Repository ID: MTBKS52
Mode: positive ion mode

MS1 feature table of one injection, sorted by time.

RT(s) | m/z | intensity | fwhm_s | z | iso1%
4 | 142.962 | 1.3e1 | 5 | - | -
6 | 143.963 | 2.3e1 | 3 | - | -
8 | 145.935 | 2.7e1 | 5 | - | -
8 | 112.957 | 1.4e1 | 3 | - | -
8 | 111.029 | 1.3e1 | 3 | - | -
10 | 143.964 | 1.7e1 | 5 | - | -
11 | 128.952 | 4.4e1 | 9 | - | -
11 | 135.945 | 1.4e1 | 12 | - | -
15 | 241.889 | 1.3e1 | 3 | - | -
18 | 130.967 | 5.4e1 | 7 | - | -
19 | 118.944 | 1.5e1 | 10 | - | -
21 | 128.952 | 4.5e1 | 23 | - | -
21 | 143.960 | 2.3e1 | 7 | - | -
21 | 145.932 | 2.1e1 | 4 | - | -
21 | 111.026 | 1.3e1 | 6 | - | -
22 | 114.967 | 1.3e1 | 5 | - | -
23 | 258.887 | 1.1e1 | 8 | - | -
24 | 142.963 | 1.0e1 | 3 | - | -
26 | 145.933 | 2.9e1 | 8 | - | -
26 | 186.956 | 2.7e1 | 7 | - | -
28 | 107.954 | 1.1e1 | 10 | - | -
29 | 139.962 | 1.2e1 | 4 | - | -
30 | 143.960 | 2.2e1 | 3 | - | -
30 | 114.970 | 1.0e1 | 7 | - | -
33 | 130.968 | 4.1e1 | 22 | - | -
33 | 143.963 | 1.9e1 | 3 | - | -
33 | 118.941 | 1.2e1 | 9 | - | -
33 | 135.944 | 1.5e1 | 3 | - | -
35 | 111.026 | 1.4e1 | 7 | - | -
36 | 135.947 | 1.1e1 | 4 | - | -
38 | 145.933 | 2.7e1 | 6 | - | -
38 | 118.944 | 1.2e1 | 7 | - | -
38 | 143.963 | 2.2e1 | 4 | - | -
38 | 112.956 | 1.1e1 | 3 | - | -
39 | 113.965 | 4.4e1 | 5 | 1 | 16
40 | 128.955 | 2.8e1 | 2 | - | -
41 | 146.165 | 3.2e1 | 5 | - | -
41 | 129.140 | 1.2e1 | 2 | - | -
42 | 412.918 | 4.9e1 | 3 | - | -
42 | 256.942 | 4.8e1 | 3 | - | -
42 | 524.898 | 4.7e1 | 3 | - | -
42 | 411.921 | 3.6e1 | 3 | - | -
42 | 232.926 | 3.3e1 | 3 | - | -
42 | 610.879 | 3.0e1 | 3 | - | -
42 | 265.935 | 2.5e1 | 4 | - | -
42 | 153.036 | 2.0e1 | 3 | - | -
42 | 683.815 | 1.7e1 | 3 | - | -
42 | 302.894 | 1.6e1 | 5 | - | -
42 | 753.867 | 1.0e1 | 3 | - | -
43 | 244.871 | 4.1e1 | 2 | - | -
43 | 117.946 | 3.5e1 | 5 | - | -
43 | 701.796 | 3.5e1 | 3 | - | -
43 | 525.903 | 3.3e1 | 3 | - | -
43 | 452.897 | 2.7e1 | 3 | - | -
43 | 130.022 | 2.5e1 | 4 | - | -
43 | 233.922 | 1.6e1 | 4 | - | -
43 | 100.025 | 4.8e1 | 4 | - | -
43 | 123.042 | 3.4e1 | 3 | - | -
43 | 445.833 | 3.4e1 | 3 | - | -
43 | 328.900 | 1.5e1 | 4 | - | -
43 | 470.916 | 1.3e1 | 3 | - | -
44 | 215.915 | 4.2e1 | 4 | - | -
44 | 149.956 | 3.2e1 | 5 | - | -
44 | 132.999 | 2.6e1 | 4 | - | -
44 | 368.879 | 2.1e1 | 3 | - | -
44 | 116.988 | 2.1e1 | 4 | - | -
44 | 186.963 | 1.9e1 | 4 | - | -
44 | 158.967 | 1.7e1 | 2 | - | -
47 | 999.517 | 5.3e1 | 2 | - | -
47 | 1680.201 | 3.7e1 | 3 | - | -
50 | 336.947 | 4.8e1 | 2 | - | -
52 | 203.052 | 3.1e1 | 5 | - | -
52 | 118.083 | 3.1e1 | 3 | - | -
52 | 285.010 | 3.0e1 | 4 | - | -
53 | 563.229 | 5.1e1 | 2 | - | -
53 | 127.037 | 2.1e1 | 2 | - | -
53 | 204.874 | 1.4e1 | 2 | - | -
54 | 439.142 | 5.4e1 | 2 | - | -
54 | 159.052 | 4.3e1 | 3 | - | -
54 | 383.086 | 3.2e1 | 2 | - | -
54 | 166.088 | 1.4e1 | 2 | - | -
56 | 184.074 | 1.7e1 | 5 | - | -
56 | 1570.484 | 3.9e1 | 3 | - | -
56 | 255.107 | 2.7e1 | 4 | - | -
56 | 305.137 | 1.7e1 | 7 | - | -
57 | 686.245 | 5.0e1 | 3 | - | -
57 | 432.170 | 4.7e1 | 4 | - | -
57 | 112.049 | 4.7e1 | 2 | - | -
57 | 506.175 | 4.5e1 | 3 | - | -
57 | 1190.433 | 3.2e1 | 2 | - | -
57 | 414.049 | 5.3e1 | 3 | - | -
57 | 690.197 | 4.9e1 | 2 | - | -
57 | 245.109 | 4.9e1 | 2 | - | -
57 | 294.005 | 2.6e1 | 4 | - | -
57 | 515.139 | 2.2e1 | 4 | - | -
57 | 219.097 | 2.2e1 | 6 | - | -
57 | 115.037 | 2.0e1 | 5 | - | -
57 | 187.105 | 1.8e1 | 2 | - | -
58 | 337.089 | 4.1e1 | 3 | - | -
58 | 174.079 | 3.5e1 | 2 | - | -
